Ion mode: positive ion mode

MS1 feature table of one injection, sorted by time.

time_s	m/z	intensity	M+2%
507	217.104	1.2e4	-
507	236.073	7.2e3	-
507	776.583	7.0e3	-
507	305.156	5.5e3	-
508	261.130	1.1e4	-
508	733.563	8.4e3	-
508	737.518	6.2e3	-
508	567.378	1.0e4	13
508	638.606	4.3e3	-
509	688.532	2.2e4	11
509	693.491	1.0e4	8
509	280.095	4.5e3	-
510	649.463	1.9e4	9
510	665.462	6.9e3	-
510	247.167	6.8e3	-
510	332.331	1.8e4	-
510	312.327	1.4e4	-
510	241.882	1.1e4	-
510	280.098	8.3e3	-
510	167.992	8.1e3	-
510	393.211	6.4e3	-
511	584.486	9.5e3	-
511	406.262	6.8e3	-
511	220.026	6.6e3	-
511	472.361	6.1e3	-
511	628.515	5.6e3	-
511	471.331	5.0e3	-
511	727.566	5.0e3	-
511	556.457	2.2e4	7
511	473.360	1.6e4	-
511	229.141	1.2e4	-
511	427.304	7.6e3	-
511	236.070	7.6e3	-
511	230.141	4.2e3	-
511	271.158	4.1e3	-
511	540.460	9.6e3	10
511	512.429	8.7e3	-
512	271.154	4.2e3	-
512	778.531	3.4e3	-
513	832.576	5.5e3	-
513	163.096	4.3e3	-
514	190.107	4.2e3	-
514	177.112	3.5e3	-
515	371.246	3.6e3	-
515	149.023	1.8e4	-
515	429.238	9.8e3	12
515	167.033	5.0e3	-
515	121.028	4.8e3	-
516	220.023	6.9e3	-
516	236.073	6.4e3	-
516	393.296	6.3e3	-
516	165.113	5.7e3	-
516	247.163	5.7e3	-
517	550.628	9.2e3	-
518	401.341	1.1e4	-
518	551.631	4.0e3	-
519	425.214	1.2e4	-
519	406.270	5.1e3	-
519	582.369	3.6e3	-
519	805.551	1.1e4	-
519	781.551	6.1e3	-
519	639.494	4.5e3	-
520	481.281	5.7e3	-
520	504.355	5.3e3	-
520	427.297	3.7e3	-
520	459.299	1.1e4	-
520	383.203	5.5e3	-
520	403.238	4.9e3	-
520	504.363	5.9e3	-
520	533.392	5.6e3	-
520	248.055	5.3e3	-
520	349.182	4.6e3	-
520	306.128	3.6e3	-
521	280.095	3.8e3	-
522	189.113	5.2e3	-
522	236.070	5.5e3	-
522	489.363	3.7e3	-
523	533.383	4.8e3	-
523	428.335	3.5e3	-
524	123.092	1.5e4	-
524	220.023	7.3e3	-
525	321.316	7.6e3	-
525	406.267	4.0e3	-
526	625.392	4.0e3	-
526	103.956	2.1e4	-
527	217.104	1.2e4	-
527	414.265	5.1e3	-
528	146.980	1.5e4	-
528	162.102	5.1e3	-
528	354.280	3.8e3	-
528	533.389	3.8e3	-
529	165.112	5.4e3	-
530	312.326	1.6e4	-
530	217.107	1.2e4	-
530	220.026	7.0e3	-
531	560.500	1.3e4	-
531	520.508	2.1e4	9
532	217.104	1.1e4	-
532	441.296	9.9e3	-
532	220.023	6.8e3	-
